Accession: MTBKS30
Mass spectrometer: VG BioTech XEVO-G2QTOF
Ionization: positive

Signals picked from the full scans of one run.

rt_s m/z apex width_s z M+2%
277 608.301 2.4e2 2 - -
277 608.277 2.3e2 2 - -
277 173.092 1.0e2 2 - -
277 283.169 1.0e2 2 - -
277 263.139 7.6e1 2 - -
277 608.291 4.0e2 2 1 -
277 171.076 9.1e1 2 - -
277 591.265 1.1e2 2 - -
277 573.257 3.7e1 2 - -
277 404.190 1.5e2 2 - -
277 591.273 8.5e1 2 - -
278 422.206 1.3e2 2 - -
282 741.442 1.2e2 2 - -
293 175.143 8.7e1 2 - -
298 145.059 9.3e1 2 - -
298 274.109 3.8e1 2 - -
298 811.344 4.3e2 1 - -
298 793.341 9.8e1 1 - -
298 812.334 1.5e2 1 - -
299 792.337 2.6e2 2 - -
299 477.218 3.0e1 2 - -
314 591.288 3.1e2 4 - -
314 608.291 1.4e3 3 - -
314 422.199 1.3e3 3 - -
314 122.027 7.3e2 2 - -
314 173.095 1.9e2 2 - -
315 155.084 4.5e1 3 - -
315 169.088 3.1e2 2 - -
315 283.167 2.2e2 2 - -
317 274.108 1.8e2 3 - -
317 461.218 1.5e2 3 - -
317 794.354 4.4e3 3 1 21
317 776.341 9.7e2 2 1 -
317 145.060 4.0e2 4 - -
317 179.049 3.5e2 3 - -
317 796.333 2.4e2 3 - -
317 778.359 1.7e2 3 - -
317 233.057 7.1e1 3 - -
318 647.291 1.1e2 3 - -
318 169.084 1.2e2 3 - -
319 776.331 1.9e2 1 - -
323 720.332 1.2e2 2 - -
323 720.315 1.6e2 3 - -
324 217.080 1.8e2 2 - -
324 738.340 2.7e2 1 - -
324 251.071 6.2e1 2 - -
328 406.212 7.5e1 3 - -
328 285.179 5.2e1 2 - -
329 406.197 7.6e1 3 - -
330 122.026 7.3e1 3 - -
334 169.087 5.9e2 4 - -
334 125.098 1.2e2 4 - -
342 123.084 4.8e1 3 - -
344 125.093 1.3e2 2 - -
349 171.087 5.0e1 5 - -
350 265.157 2.2e2 4 - -
350 513.184 3.8e1 4 - -
350 125.094 2.3e2 7 - -
350 531.204 2.0e2 8 - -
350 263.142 5.5e1 6 - -
351 169.085 2.1e3 8 1 -
351 415.221 9.0e1 3 - -
352 567.228 1.8e3 7 1 -
352 123.078 2.2e2 7 - -
352 265.165 8.9e1 4 - -
352 125.058 6.0e1 7 - -
352 514.198 3.9e1 5 - -
352 397.226 3.8e1 5 - -
353 170.092 2.5e2 8 - -
353 433.240 1.4e2 6 - -
355 451.241 5.7e1 8 - -
355 283.174 4.2e1 8 - -
374 123.082 2.3e2 5 - -
414 171.084 1.4e2 4 - -
414 469.257 1.8e3 3 - -
414 283.168 1.5e3 3 - -
414 169.086 9.0e2 3 - -
414 265.161 4.6e2 5 - -
414 415.223 2.0e2 5 - -
448 149.023 8.7e2 3 1 -
547 111.018 7.6e1 2 - -
679 101.072 5.4e1 8 - -
679 103.954 4.2e1 15 - -
681 143.125 4.1e1 8 - -
685 142.122 2.9e2 26 - -
694 111.081 6.6e1 5 - -
700 101.071 9.7e1 2 - -
703 101.076 2.6e1 5 - -
709 101.069 6.3e1 3 - -
724 142.120 1.8e2 3 - -
733 142.116 1.1e2 6 - -
734 142.125 1.6e2 13 - -
735 142.121 2.0e2 9 - -
747 142.124 1.6e2 4 - -
752 101.071 6.7e1 6 - -
762 142.124 2.5e2 6 - -
763 101.070 2.5e1 5 - -
791 97.971 3.6e1 4 - -
792 141.960 4.0e1 5 - -
804 97.967 3.6e1 11 - -
882 97.969 4.5e1 4 - -
